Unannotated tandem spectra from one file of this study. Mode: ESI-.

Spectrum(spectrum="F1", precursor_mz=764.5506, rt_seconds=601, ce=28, mz_array=[764.551,464.284,465.287,84.953,762.534,85.064,466.286], intensity_array=[1.00,0.45,0.13,0.05,0.05,0.02,0.02])

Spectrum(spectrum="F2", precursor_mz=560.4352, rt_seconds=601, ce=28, mz_array=[560.435,493.336,96.959,494.340,333.211,80.964], intensity_array=[1.00,0.12,0.04,0.03,0.02,0.01])

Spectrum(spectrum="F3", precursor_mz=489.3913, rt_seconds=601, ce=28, mz_array=[61.987,96.959], intensity_array=[1.00,0.05])

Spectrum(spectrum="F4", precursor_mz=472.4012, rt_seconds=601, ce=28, mz_array=[429.338], intensity_array=[1.00])

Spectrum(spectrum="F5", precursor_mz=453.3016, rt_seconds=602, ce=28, mz_array=[453.301,409.311,109.065,107.049,410.314,171.102,353.285,339.269,114.055], intensity_array=[1.00,0.73,0.62,0.26,0.20,0.14,0.12,0.12,0.10])

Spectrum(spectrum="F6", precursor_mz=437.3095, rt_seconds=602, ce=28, mz_array=[437.310,183.011], intensity_array=[1.00,0.01])

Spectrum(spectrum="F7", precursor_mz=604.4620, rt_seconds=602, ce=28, mz_array=[604.462,96.959,602.485], intensity_array=[1.00,0.36,0.03])

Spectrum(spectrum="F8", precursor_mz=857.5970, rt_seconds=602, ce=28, mz_array=[857.598,465.305,855.588,96.959], intensity_array=[1.00,0.04,0.01,0.01])

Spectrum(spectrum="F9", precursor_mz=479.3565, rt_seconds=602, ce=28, mz_array=[479.359,96.959,477.342,351.199], intensity_array=[1.00,0.07,0.05,0.02])

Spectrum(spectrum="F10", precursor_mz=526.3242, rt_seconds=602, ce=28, mz_array=[61.987,463.274,464.275], intensity_array=[1.00,0.52,0.13])

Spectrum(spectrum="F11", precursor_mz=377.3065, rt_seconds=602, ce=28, mz_array=[377.306,334.222,331.301], intensity_array=[1.00,0.08,0.07])

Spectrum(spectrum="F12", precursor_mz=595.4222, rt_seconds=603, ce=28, mz_array=[593.479,549.415], intensity_array=[1.00,0.23])

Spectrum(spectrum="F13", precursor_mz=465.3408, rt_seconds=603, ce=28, mz_array=[465.341,51.706,51.703,51.817], intensity_array=[1.00,0.05,0.02,0.01])

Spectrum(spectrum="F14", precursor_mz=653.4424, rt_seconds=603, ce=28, mz_array=[653.446,96.959,397.206,651.432,388.252,398.210], intensity_array=[1.00,0.33,0.07,0.03,0.02,0.01])

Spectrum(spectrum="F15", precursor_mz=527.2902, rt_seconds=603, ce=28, mz_array=[61.987,463.274,464.276,465.274], intensity_array=[1.00,0.69,0.26,0.08])

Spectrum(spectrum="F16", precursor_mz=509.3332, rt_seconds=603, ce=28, mz_array=[509.331,79.956,507.351,243.033,163.076,80.964], intensity_array=[1.00,0.54,0.25,0.09,0.06,0.04])

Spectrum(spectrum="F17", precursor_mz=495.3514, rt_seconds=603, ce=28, mz_array=[495.353,96.959,493.335,55.041,55.038,229.017,79.956], intensity_array=[1.00,0.16,0.10,0.04,0.02,0.02,0.01])

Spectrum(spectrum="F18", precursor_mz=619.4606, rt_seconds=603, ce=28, mz_array=[617.465,351.240,350.237,352.236,365.256,364.253,366.252,353.238], intensity_array=[1.00,0.91,0.76,0.65,0.45,0.43,0.34,0.10])

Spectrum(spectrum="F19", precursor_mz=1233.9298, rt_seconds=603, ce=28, mz_array=[616.462,364.253,350.237,617.465,365.256,351.240,618.465], intensity_array=[1.00,0.66,0.63,0.30,0.10,0.09,0.04])

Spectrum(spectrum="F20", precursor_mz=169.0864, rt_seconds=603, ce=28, mz_array=[125.096,57.034], intensity_array=[1.00,0.42])

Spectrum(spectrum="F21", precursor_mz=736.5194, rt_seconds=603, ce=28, mz_array=[736.520,480.279,481.282,734.527,81.949], intensity_array=[1.00,0.37,0.10,0.02,0.02])

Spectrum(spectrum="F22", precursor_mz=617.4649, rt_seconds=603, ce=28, mz_array=[350.237,364.253,617.465,351.240,365.256,352.236], intensity_array=[1.00,0.46,0.27,0.19,0.10,0.05])

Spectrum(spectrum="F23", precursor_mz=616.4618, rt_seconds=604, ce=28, mz_array=[616.462,364.253,350.237,365.256,351.240], intensity_array=[1.00,0.91,0.75,0.17,0.11])

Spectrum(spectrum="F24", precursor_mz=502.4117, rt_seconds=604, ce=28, mz_array=[456.406,457.410,88.039,367.359], intensity_array=[1.00,0.29,0.23,0.09])

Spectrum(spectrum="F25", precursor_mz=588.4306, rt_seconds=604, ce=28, mz_array=[336.221,588.430,350.237,337.224,364.253,351.240], intensity_array=[1.00,0.61,0.30,0.15,0.10,0.06])

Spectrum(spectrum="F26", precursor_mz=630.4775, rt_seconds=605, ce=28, mz_array=[364.253,630.477,365.256], intensity_array=[1.00,0.52,0.18])

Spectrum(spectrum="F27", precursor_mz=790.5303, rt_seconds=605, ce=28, mz_array=[790.528,508.275,61.987], intensity_array=[1.00,0.15,0.09])

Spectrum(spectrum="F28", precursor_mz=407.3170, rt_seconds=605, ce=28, mz_array=[139.039,387.276,405.287,388.278,140.043,95.049], intensity_array=[1.00,0.11,0.11,0.10,0.08,0.08])

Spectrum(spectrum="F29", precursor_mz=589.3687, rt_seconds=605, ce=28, mz_array=[589.367,545.379,488.357,100.003,546.382,489.360,336.222,350.237,220.080], intensity_array=[1.00,0.58,0.52,0.33,0.19,0.18,0.12,0.07,0.07])

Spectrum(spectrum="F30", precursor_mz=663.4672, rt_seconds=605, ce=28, mz_array=[663.466,96.959,381.211,661.451,379.195,644.457,382.214,364.253,380.199,365.256,255.233,645.459], intensity_array=[1.00,0.49,0.22,0.17,0.06,0.06,0.05,0.04,0.03,0.02,0.02,0.02])

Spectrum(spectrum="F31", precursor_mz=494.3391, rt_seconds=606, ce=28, mz_array=[96.959,494.339], intensity_array=[1.00,0.56])

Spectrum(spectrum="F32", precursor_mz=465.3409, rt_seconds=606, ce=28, mz_array=[96.959,51.926], intensity_array=[1.00,0.26])

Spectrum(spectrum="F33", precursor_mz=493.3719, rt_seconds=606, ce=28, mz_array=[493.376,96.959,54.932,351.200,54.929], intensity_array=[1.00,0.09,0.01,0.01,0.01])

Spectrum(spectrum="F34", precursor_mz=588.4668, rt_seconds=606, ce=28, mz_array=[588.467,586.439,336.221,333.210,350.237,80.964,347.226,79.956,364.252], intensity_array=[1.00,0.04,0.02,0.01,0.01,0.01,0.01,0.01,0.01])

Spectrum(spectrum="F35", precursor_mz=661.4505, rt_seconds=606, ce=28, mz_array=[661.451,96.959,379.195,380.198], intensity_array=[1.00,0.42,0.27,0.06])

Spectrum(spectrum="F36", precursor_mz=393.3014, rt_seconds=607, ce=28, mz_array=[125.024,126.027], intensity_array=[1.00,0.06])

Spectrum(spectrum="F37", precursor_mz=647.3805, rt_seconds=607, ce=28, mz_array=[207.066,283.264,647.376,208.069,72.992,439.306,319.191], intensity_array=[1.00,0.18,0.12,0.11,0.04,0.04,0.04])

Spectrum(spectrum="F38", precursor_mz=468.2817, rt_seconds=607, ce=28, mz_array=[203.082,61.987,74.024,340.285,322.275,116.050,425.354,294.280,466.347,282.280,159.092,204.085], intensity_array=[1.00,0.81,0.61,0.38,0.23,0.18,0.10,0.08,0.06,0.06,0.06,0.06])

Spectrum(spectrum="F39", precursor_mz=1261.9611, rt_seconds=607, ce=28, mz_array=[364.253,630.477,631.480,365.256], intensity_array=[1.00,0.67,0.20,0.15])

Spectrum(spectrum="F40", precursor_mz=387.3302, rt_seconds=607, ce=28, mz_array=[133.032,371.299,372.301,331.267,93.000,74.990,134.033], intensity_array=[1.00,0.53,0.15,0.07,0.06,0.05,0.05])

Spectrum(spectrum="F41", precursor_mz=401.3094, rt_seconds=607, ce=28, mz_array=[147.011,71.013,385.278,401.309,386.281,129.000,164.071,331.266,148.012,367.266], intensity_array=[1.00,0.86,0.53,0.37,0.15,0.15,0.07,0.07,0.06,0.05])

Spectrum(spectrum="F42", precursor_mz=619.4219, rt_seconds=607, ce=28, mz_array=[100.039,61.987], intensity_array=[1.00,0.61])

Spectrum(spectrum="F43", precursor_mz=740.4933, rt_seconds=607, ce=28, mz_array=[740.494,462.268,463.272], intensity_array=[1.00,0.40,0.11])

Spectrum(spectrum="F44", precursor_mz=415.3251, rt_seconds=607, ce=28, mz_array=[164.071,415.321,329.288,147.044], intensity_array=[1.00,0.37,0.31,0.24])

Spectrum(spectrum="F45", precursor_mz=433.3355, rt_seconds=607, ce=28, mz_array=[133.032,329.288,433.333,371.295,330.291,389.343,372.296,371.334], intensity_array=[1.00,0.73,0.66,0.50,0.19,0.16,0.13,0.12])

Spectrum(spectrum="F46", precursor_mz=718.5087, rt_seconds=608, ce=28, mz_array=[718.509,462.268,463.272,79.949], intensity_array=[1.00,0.27,0.07,0.02])

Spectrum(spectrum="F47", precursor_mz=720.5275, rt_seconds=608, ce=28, mz_array=[674.519,89.023,675.522,59.013,119.034,101.023,71.013,494.458,113.023,720.521,61.987,512.467,240.233,225.222], intensity_array=[1.00,0.45,0.37,0.26,0.24,0.23,0.22,0.15,0.14,0.13,0.11,0.08,0.06,0.06])

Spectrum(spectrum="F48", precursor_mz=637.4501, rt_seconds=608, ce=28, mz_array=[637.451,96.959,381.211,382.214], intensity_array=[1.00,0.31,0.21,0.04])

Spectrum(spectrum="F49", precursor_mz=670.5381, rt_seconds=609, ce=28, mz_array=[624.532,625.536,172.145,314.245,482.433,200.140,596.537,101.071,281.285,342.240,243.171,113.096,626.538,510.428], intensity_array=[1.00,0.40,0.16,0.11,0.10,0.09,0.07,0.07,0.07,0.07,0.06,0.05,0.04,0.04])

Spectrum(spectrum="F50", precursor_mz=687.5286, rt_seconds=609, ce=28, mz_array=[61.987,687.526], intensity_array=[1.00,0.07])

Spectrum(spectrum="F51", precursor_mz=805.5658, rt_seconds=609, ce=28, mz_array=[805.567,803.580,505.300,96.959,521.296,506.305], intensity_array=[1.00,0.08,0.07,0.05,0.03,0.02])

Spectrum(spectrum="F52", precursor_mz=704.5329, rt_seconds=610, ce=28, mz_array=[658.527,89.023,659.531,59.013,61.987,101.023,71.013,119.034,113.023,179.056,704.530,496.477,299.259], intensity_array=[1.00,0.70,0.40,0.40,0.37,0.36,0.34,0.30,0.17,0.09,0.07,0.07,0.06])

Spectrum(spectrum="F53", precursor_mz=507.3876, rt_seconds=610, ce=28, mz_array=[507.391,505.373,365.216], intensity_array=[1.00,0.02,0.01])

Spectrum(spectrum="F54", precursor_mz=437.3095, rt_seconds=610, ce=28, mz_array=[437.310,183.012], intensity_array=[1.00,0.02])

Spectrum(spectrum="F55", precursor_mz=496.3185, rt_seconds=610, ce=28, mz_array=[96.959,229.017,79.956,494.340,55.041,149.060,98.955,55.036,55.038], intensity_array=[1.00,0.56,0.53,0.51,0.22,0.16,0.14,0.12,0.11])

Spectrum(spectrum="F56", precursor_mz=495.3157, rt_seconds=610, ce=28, mz_array=[96.959,493.336,229.017,79.956,55.041,55.038,149.060], intensity_array=[1.00,0.52,0.28,0.23,0.18,0.10,0.08])

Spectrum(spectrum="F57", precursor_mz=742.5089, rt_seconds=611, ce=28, mz_array=[742.509,462.269,463.272,464.273], intensity_array=[1.00,0.34,0.09,0.02])

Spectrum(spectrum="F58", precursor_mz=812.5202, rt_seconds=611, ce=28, mz_array=[812.521,96.959,810.528], intensity_array=[1.00,0.19,0.06])

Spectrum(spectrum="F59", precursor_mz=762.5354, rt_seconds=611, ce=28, mz_array=[762.535,480.279,464.284,481.282,465.287,760.514], intensity_array=[1.00,0.25,0.16,0.07,0.04,0.02])

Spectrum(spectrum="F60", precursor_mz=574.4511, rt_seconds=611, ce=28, mz_array=[574.451,63.830,63.826,333.211,63.941], intensity_array=[1.00,0.04,0.02,0.02,0.02])

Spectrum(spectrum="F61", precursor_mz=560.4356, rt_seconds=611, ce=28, mz_array=[560.435,493.336,96.959,494.339,333.209,80.964], intensity_array=[1.00,0.20,0.08,0.05,0.01,0.01])

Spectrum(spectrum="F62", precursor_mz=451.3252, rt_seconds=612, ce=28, mz_array=[451.325,50.148,50.146,197.027,50.260], intensity_array=[1.00,0.05,0.02,0.02,0.01])

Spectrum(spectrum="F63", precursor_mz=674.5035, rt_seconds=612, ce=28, mz_array=[364.253,674.504,642.477,643.481,365.256,96.959,644.470], intensity_array=[1.00,0.69,0.59,0.23,0.19,0.05,0.05])

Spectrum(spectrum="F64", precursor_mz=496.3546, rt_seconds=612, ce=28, mz_array=[494.339,96.959,229.017,79.956,98.955,149.060,55.040,55.036,230.021,54.928], intensity_array=[1.00,0.88,0.41,0.37,0.22,0.11,0.08,0.07,0.04,0.04])

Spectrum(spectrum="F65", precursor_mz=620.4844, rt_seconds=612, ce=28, mz_array=[618.478,620.479,350.237,351.240,392.248,364.253,393.251,365.256,352.236,96.959], intensity_array=[1.00,0.51,0.41,0.17,0.12,0.11,0.06,0.06,0.06,0.05])

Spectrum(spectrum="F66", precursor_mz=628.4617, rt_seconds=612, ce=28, mz_array=[362.237,628.462,363.240], intensity_array=[1.00,0.42,0.17])

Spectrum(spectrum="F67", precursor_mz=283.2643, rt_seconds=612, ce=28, mz_array=[283.264], intensity_array=[1.00])

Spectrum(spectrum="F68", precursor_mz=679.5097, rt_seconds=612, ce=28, mz_array=[679.510,61.987,347.226,80.964], intensity_array=[1.00,0.06,0.05,0.03])

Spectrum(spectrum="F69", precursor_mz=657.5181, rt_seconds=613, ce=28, mz_array=[61.987], intensity_array=[1.00])

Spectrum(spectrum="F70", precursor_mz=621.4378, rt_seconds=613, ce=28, mz_array=[621.432,61.987], intensity_array=[1.00,0.65])

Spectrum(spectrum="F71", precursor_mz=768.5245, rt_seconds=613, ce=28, mz_array=[768.525,464.284,465.287,364.253,511.313,462.269,766.549,96.957,350.237,466.285], intensity_array=[1.00,0.66,0.16,0.08,0.05,0.05,0.04,0.03,0.03,0.03])

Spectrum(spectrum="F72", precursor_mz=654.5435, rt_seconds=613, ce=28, mz_array=[608.537,609.540,256.239,125.096,111.081,255.233,227.176,284.234,187.097,61.987,173.081,566.526], intensity_array=[1.00,0.39,0.22,0.20,0.20,0.18,0.17,0.15,0.14,0.12,0.11,0.09])

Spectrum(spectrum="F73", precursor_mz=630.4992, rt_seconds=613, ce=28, mz_array=[630.494,364.253,365.256,61.987], intensity_array=[1.00,0.79,0.14,0.10])

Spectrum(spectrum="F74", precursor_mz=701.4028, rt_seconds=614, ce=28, mz_array=[701.402,247.072,61.987,597.391,257.057,657.417,307.093,351.083,289.083,231.076,333.073], intensity_array=[1.00,0.20,0.10,0.09,0.08,0.07,0.06,0.06,0.06,0.05,0.05])

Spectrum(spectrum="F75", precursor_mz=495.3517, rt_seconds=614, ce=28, mz_array=[495.357,96.959,493.336,229.017,79.956,55.041,149.060,55.037,55.036], intensity_array=[1.00,0.30,0.13,0.09,0.07,0.05,0.03,0.02,0.02])

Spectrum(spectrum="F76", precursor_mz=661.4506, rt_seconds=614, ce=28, mz_array=[661.450,96.959,394.263,381.211,395.266,382.214,659.436,379.195], intensity_array=[1.00,0.39,0.24,0.23,0.05,0.05,0.03,0.02])

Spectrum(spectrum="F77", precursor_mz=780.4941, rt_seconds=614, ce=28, mz_array=[780.491,96.959,778.543], intensity_array=[1.00,0.34,0.10])

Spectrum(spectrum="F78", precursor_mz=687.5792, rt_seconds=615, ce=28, mz_array=[641.578,61.987,642.579], intensity_array=[1.00,0.63,0.53])

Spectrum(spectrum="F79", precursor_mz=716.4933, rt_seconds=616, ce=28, mz_array=[716.493,462.269,463.271,464.282,714.478,465.287], intensity_array=[1.00,0.30,0.08,0.04,0.03,0.02])

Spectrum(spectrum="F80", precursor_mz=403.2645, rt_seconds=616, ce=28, mz_array=[403.264,164.071,147.011,71.013,387.276,147.044,385.277,254.249], intensity_array=[1.00,0.14,0.06,0.06,0.05,0.03,0.03,0.03])

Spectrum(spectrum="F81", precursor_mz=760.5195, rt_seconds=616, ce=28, mz_array=[760.520,478.263,480.279,464.285,758.506,481.282,96.959,462.268], intensity_array=[1.00,0.19,0.11,0.05,0.05,0.04,0.04,0.04])

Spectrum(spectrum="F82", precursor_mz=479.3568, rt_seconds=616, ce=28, mz_array=[479.360,477.341,96.959], intensity_array=[1.00,0.11,0.10])

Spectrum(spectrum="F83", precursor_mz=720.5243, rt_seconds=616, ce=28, mz_array=[720.525,464.284,465.287,80.061,80.056], intensity_array=[1.00,0.23,0.07,0.04,0.02])

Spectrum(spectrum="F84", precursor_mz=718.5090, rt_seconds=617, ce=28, mz_array=[718.508,464.284,465.287,364.253,462.269,281.248,96.959,79.948,365.256], intensity_array=[1.00,0.43,0.11,0.10,0.03,0.02,0.02,0.02,0.02])

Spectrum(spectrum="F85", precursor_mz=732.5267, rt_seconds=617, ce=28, mz_array=[686.522,89.023,687.525,59.013,101.023,71.013,119.034,730.549,506.457,113.024,326.270,225.222,179.056,478.264], intensity_array=[1.00,0.67,0.42,0.38,0.35,0.33,0.31,0.18,0.17,0.16,0.13,0.09,0.07,0.07])

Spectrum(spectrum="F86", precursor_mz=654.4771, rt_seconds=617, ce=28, mz_array=[388.253,654.478,389.256], intensity_array=[1.00,0.53,0.20])

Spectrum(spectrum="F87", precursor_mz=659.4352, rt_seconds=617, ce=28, mz_array=[659.435,96.959,379.195,380.198], intensity_array=[1.00,0.38,0.24,0.05])

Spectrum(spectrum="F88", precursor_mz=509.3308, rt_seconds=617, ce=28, mz_array=[509.331,79.956,507.351,243.033,163.076,80.964], intensity_array=[1.00,0.58,0.20,0.09,0.07,0.04])

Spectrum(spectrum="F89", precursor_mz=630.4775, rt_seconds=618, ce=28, mz_array=[364.253,630.477,365.256], intensity_array=[1.00,0.56,0.18])

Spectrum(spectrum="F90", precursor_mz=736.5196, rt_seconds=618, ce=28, mz_array=[736.520,480.279,481.281,81.950], intensity_array=[1.00,0.11,0.03,0.02])

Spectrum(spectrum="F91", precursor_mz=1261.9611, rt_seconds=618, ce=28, mz_array=[364.253,630.478,631.481,365.256], intensity_array=[1.00,0.71,0.22,0.15])
